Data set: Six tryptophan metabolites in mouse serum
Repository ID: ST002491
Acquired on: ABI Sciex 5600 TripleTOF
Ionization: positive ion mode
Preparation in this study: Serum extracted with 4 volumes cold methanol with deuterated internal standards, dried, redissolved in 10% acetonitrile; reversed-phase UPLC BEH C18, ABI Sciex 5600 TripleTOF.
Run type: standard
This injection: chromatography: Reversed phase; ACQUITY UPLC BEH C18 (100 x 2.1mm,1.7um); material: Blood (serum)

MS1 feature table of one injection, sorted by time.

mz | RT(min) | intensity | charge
400.2676 | 19.21 | 7.8e2 | -
370.3563 | 19.21 | 6.1e2 | -
353.1525 | 19.21 | 4.1e2 | -
496.3388 | 19.25 | 9.8e2 | -
413.2581 | 19.25 | 9.8e2 | -
415.7515 | 19.25 | 7.5e2 | -
576.5033 | 19.25 | 4.1e2 | -
285.1330 | 19.25 | 3.8e2 | -
369.3532 | 19.29 | 1.4e3 | -
144.9826 | 19.29 | 5.5e2 | -
858.4999 | 19.29 | 5.4e2 | -
415.2492 | 19.32 | 6.4e2 | -
215.1251 | 19.32 | 3.4e2 | -
397.1884 | 19.32 | 2.8e2 | -
138.9725 | 19.36 | 3.2e2 | -
184.0574 | 19.36 | 2.1e2 | -
301.1635 | 19.40 | 3.2e2 | -
135.9257 | 19.40 | 2.3e2 | -
215.8891 | 19.40 | 1.6e2 | -
348.7832 | 19.48 | 4.0e2 | -
213.8885 | 19.52 | 1.4e3 | 1
172.9566 | 19.52 | 8.2e2 | -
239.8892 | 19.52 | 6.5e2 | -
274.8582 | 19.52 | 6.2e2 | -
282.9114 | 19.52 | 3.6e2 | -
387.8143 | 19.52 | 2.7e2 | -
341.8104 | 19.52 | 2.5e2 | -
313.8160 | 19.52 | 2.3e2 | -
126.9679 | 19.56 | 9.0e2 | -
434.7114 | 19.56 | 7.4e2 | -
479.7121 | 19.56 | 6.0e2 | -
420.7892 | 19.56 | 5.9e2 | -
253.9074 | 19.56 | 5.5e2 | -
359.8158 | 19.56 | 5.5e2 | -
429.7570 | 19.56 | 5.5e2 | -
212.8809 | 19.56 | 4.7e2 | -
356.8138 | 19.56 | 4.5e2 | -
312.8300 | 19.56 | 4.1e2 | -
508.7128 | 19.56 | 4.0e2 | -
330.8177 | 19.56 | 4.0e2 | -
391.7862 | 19.56 | 3.9e2 | 2
346.7887 | 19.56 | 3.6e2 | -
360.8117 | 19.56 | 3.1e2 | -
614.6459 | 19.56 | 2.6e2 | -
358.8115 | 19.60 | 1.1e3 | -
370.8351 | 19.60 | 8.4e2 | 1
425.7890 | 19.60 | 7.5e2 | -
396.7684 | 19.60 | 7.1e2 | -
470.6890 | 19.60 | 4.6e2 | -
329.8093 | 19.60 | 3.7e2 | -
465.7119 | 19.60 | 2.8e2 | -
255.8326 | 19.60 | 2.7e2 | -
250.8560 | 19.60 | 2.5e2 | -
568.7158 | 19.60 | 2.0e2 | -
109.9432 | 19.64 | 1.4e3 | -
480.7180 | 19.64 | 9.8e2 | -
120.9682 | 19.64 | 9.5e2 | -
521.7704 | 19.64 | 3.5e2 | -
384.7580 | 19.64 | 2.5e2 | -
433.7269 | 19.64 | 2.3e2 | -
513.8188 | 19.68 | 1.0e3 | -
90.4893 | 19.68 | 7.3e2 | -
95.9528 | 19.68 | 6.6e2 | -
492.8195 | 19.68 | 4.7e2 | -
335.7912 | 19.68 | 4.2e2 | -
512.8223 | 19.68 | 3.8e2 | -
472.6889 | 19.68 | 3.1e2 | -
452.7909 | 19.68 | 3.0e2 | -
399.7583 | 19.68 | 2.9e2 | -
573.8497 | 19.68 | 2.8e2 | -
244.8671 | 19.72 | 5.4e2 | -
452.7242 | 19.72 | 4.8e2 | -
413.7686 | 19.72 | 3.9e2 | -
69.4940 | 19.72 | 3.9e2 | -
595.6476 | 19.72 | 3.7e2 | -
81.9989 | 19.72 | 3.1e2 | -
426.7941 | 19.72 | 2.9e2 | -
305.8892 | 19.72 | 2.8e2 | -
82.9391 | 19.72 | 2.1e2 | -
597.6435 | 19.76 | 6.9e2 | -
334.7881 | 19.76 | 6.9e2 | -
121.9681 | 19.76 | 2.2e2 | -
320.7904 | 19.76 | 1.8e2 | -
382.7889 | 19.80 | 4.9e2 | -
411.7615 | 19.80 | 3.8e2 | -
127.4568 | 19.80 | 3.7e2 | -
99.9474 | 19.84 | 4.8e2 | -
